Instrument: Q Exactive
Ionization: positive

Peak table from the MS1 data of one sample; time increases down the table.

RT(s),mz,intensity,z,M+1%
176,504.172,8.8e4,-,-
176,164.067,7.3e4,-,-
176,86.060,5.4e4,-,-
176,175.090,5.0e4,-,-
176,374.071,4.8e4,-,-
178,447.091,4.7e5,1,16
178,170.118,2.3e5,-,-
178,200.056,7.6e4,-,-
178,463.065,6.4e4,-,-
178,290.069,4.6e4,-,-
179,304.299,2.9e5,-,-
179,204.050,1.8e5,-,-
179,367.134,1.5e5,-,-
179,246.170,1.3e5,-,-
179,542.153,1.2e5,-,-
179,169.097,1.1e5,-,-
179,369.102,9.5e4,-,-
179,248.113,9.4e4,-,-
179,497.068,9.3e4,-,-
179,156.029,9.2e4,-,-
179,183.113,8.3e4,-,-
179,537.186,8.0e4,-,-
179,185.129,7.7e4,-,-
179,142.123,7.5e4,-,-
179,556.168,6.7e4,-,-
179,306.082,6.6e4,-,-
179,453.104,5.8e4,-,-
179,189.039,5.5e4,-,-
179,261.059,5.2e4,-,-
179,156.085,4.9e4,-,-
179,228.123,4.8e4,-,-
179,368.118,4.4e4,-,-
181,474.090,3.5e5,-,-
181,246.097,2.3e5,-,-
181,218.066,2.1e5,-,-
181,233.915,9.5e4,-,-
181,104.034,8.3e4,-,-
181,103.955,7.0e4,-,-
181,230.102,6.5e4,-,-
181,227.066,6.0e4,-,-
182,146.980,4.3e5,-,-
182,234.097,4.1e5,-,-
182,184.108,3.9e5,-,-
182,198.076,3.7e5,-,-
182,110.024,2.3e5,-,-
182,216.050,1.5e5,-,-
182,188.128,9.2e4,-,-
182,229.051,8.6e4,-,-
182,235.913,8.1e4,-,-
182,244.043,7.7e4,-,-
184,157.170,2.7e5,-,-
184,491.061,1.3e5,-,-
184,193.090,1.2e5,-,-
184,239.175,9.6e4,-,-
184,216.087,8.8e4,-,-
184,287.098,7.1e4,-,-
184,155.118,6.5e4,-,-
184,697.171,6.4e4,-,-
184,344.228,5.9e4,-,-
184,200.165,5.0e4,-,-
185,189.087,1.2e5,-,-
185,657.179,1.2e5,-,-
185,145.986,5.7e4,-,-
187,246.061,1.8e5,-,-
187,711.187,1.5e5,-,-
187,191.066,5.5e4,-,-
187,285.072,4.8e4,-,-
187,211.169,4.8e4,-,-
188,386.086,2.0e5,-,-
190,345.097,1.7e5,-,-
190,366.155,1.4e5,-,-
190,567.135,1.2e5,-,-
190,186.040,1.1e5,-,-
190,398.146,1.1e5,-,-
190,421.161,9.1e4,-,-
190,350.037,7.4e4,-,-
190,368.099,6.9e4,-,-
190,254.037,6.5e4,-,-
191,435.054,3.1e5,-,-
191,277.015,3.1e5,-,-
191,271.064,2.9e5,-,-
191,380.134,2.8e5,-,-
191,422.157,2.8e5,-,-
191,255.034,2.6e5,-,-
191,483.167,2.6e5,-,-
191,187.108,2.4e5,-,-
191,330.084,1.8e5,-,-
191,294.099,1.7e5,-,-
191,249.077,1.5e5,-,-
191,434.057,1.3e5,-,-
191,240.087,1.1e5,-,-
191,588.138,1.1e5,-,-
191,587.141,8.5e4,-,-
191,276.076,8.2e4,-,-
191,352.121,8.2e4,-,-
191,276.019,7.8e4,-,-
191,363.108,7.6e4,-,-
191,159.046,7.3e4,-,-
191,451.028,7.0e4,-,-
191,428.106,6.6e4,-,-
191,219.067,6.2e4,-,-
191,237.023,6.1e4,-,-
191,404.100,5.4e4,-,-
193,275.087,4.2e5,-,-
193,277.072,4.1e5,1,22
193,364.104,3.8e5,1,17
193,311.073,3.3e5,-,-
193,342.134,2.5e5,-,-
193,412.125,1.8e5,-,-
193,423.142,1.4e5,-,-
193,347.054,1.3e5,-,-
193,454.099,1.3e5,-,-
193,231.067,1.1e5,-,-
193,177.057,9.6e4,-,-
193,129.035,9.2e4,-,-
193,396.130,9.0e4,-,-
193,414.141,7.5e4,-,-
193,540.155,7.3e4,-,-
193,627.172,7.1e4,-,-
193,273.059,6.3e4,-,-
193,562.427,6.2e4,-,-
193,189.039,5.6e4,-,-
193,325.103,5.1e4,-,-
193,227.066,4.7e4,-,-
194,127.039,4.5e5,-,-
194,133.049,2.4e5,-,-
194,333.140,6.4e4,-,-
196,137.071,1.6e5,-,-
196,201.057,1.1e5,-,-
196,185.083,1.1e5,-,-
196,318.087,1.0e5,-,-
196,259.062,6.3e4,-,-
197,319.083,4.6e5,-,-
197,202.071,3.5e5,-,-
197,458.094,2.5e5,-,-
197,149.071,1.9e5,-,-
197,222.097,1.5e5,-,-
197,273.071,1.5e5,-,-
197,457.097,1.3e5,-,-
197,271.045,1.3e5,-,-
197,186.090,1.2e5,-,-
197,463.049,1.2e5,-,-
197,185.101,1.0e5,-,-
197,375.049,8.4e4,-,-
197,185.025,5.3e4,-,-
199,395.146,2.8e5,-,-
199,207.074,2.1e5,-,-
199,409.126,1.5e5,-,-
199,512.159,1.5e5,-,-
199,160.061,1.4e5,-,-
199,397.114,1.1e5,-,-
199,371.125,1.1e5,-,-
199,271.109,9.7e4,-,-
199,465.152,9.3e4,-,-
199,394.150,8.6e4,-,-
199,142.050,8.0e4,-,-
199,372.130,7.1e4,-,-
199,229.155,6.9e4,-,-
199,248.076,4.9e4,-,-
200,245.077,2.8e5,-,-
200,146.118,1.1e5,-,-
200,114.068,1.0e5,-,-
200,90.091,7.7e4,-,-
200,113.067,7.2e4,-,-
202,358.078,1.5e5,-,-
203,152.071,2.1e5,-,-
203,178.071,1.2e5,-,-
203,185.085,9.7e4,-,-
203,486.089,6.8e4,-,-
203,484.146,5.3e4,-,-
205,219.098,4.5e5,-,-
205,156.077,9.4e4,-,-
205,359.108,9.2e4,-,-
205,288.076,7.9e4,-,-
206,289.072,3.5e5,-,-
206,214.071,3.2e5,-,-
206,271.074,2.6e5,-,-
206,101.071,2.1e5,-,-
206,121.040,1.0e5,-,-
208,139.050,1.9e5,-,-
208,340.104,1.2e5,-,-
209,168.066,1.7e5,-,-
209,180.076,1.5e5,-,-
209,176.092,9.2e4,-,-
211,150.113,2.4e5,-,-
211,272.076,6.3e4,-,-
211,213.123,5.9e4,-,-
211,207.018,4.8e4,-,-
212,174.076,1.6e5,-,-
212,150.076,1.6e5,-,-
212,197.056,1.3e5,-,-
212,234.133,6.6e4,-,-
212,163.133,6.1e4,-,-
214,343.063,1.3e5,-,-
214,243.097,1.3e5,-,-
214,217.064,1.1e5,-,-
214,153.066,7.6e4,-,-
215,186.076,2.3e5,-,-
215,284.295,5.7e4,-,-
215,556.168,5.7e4,-,-
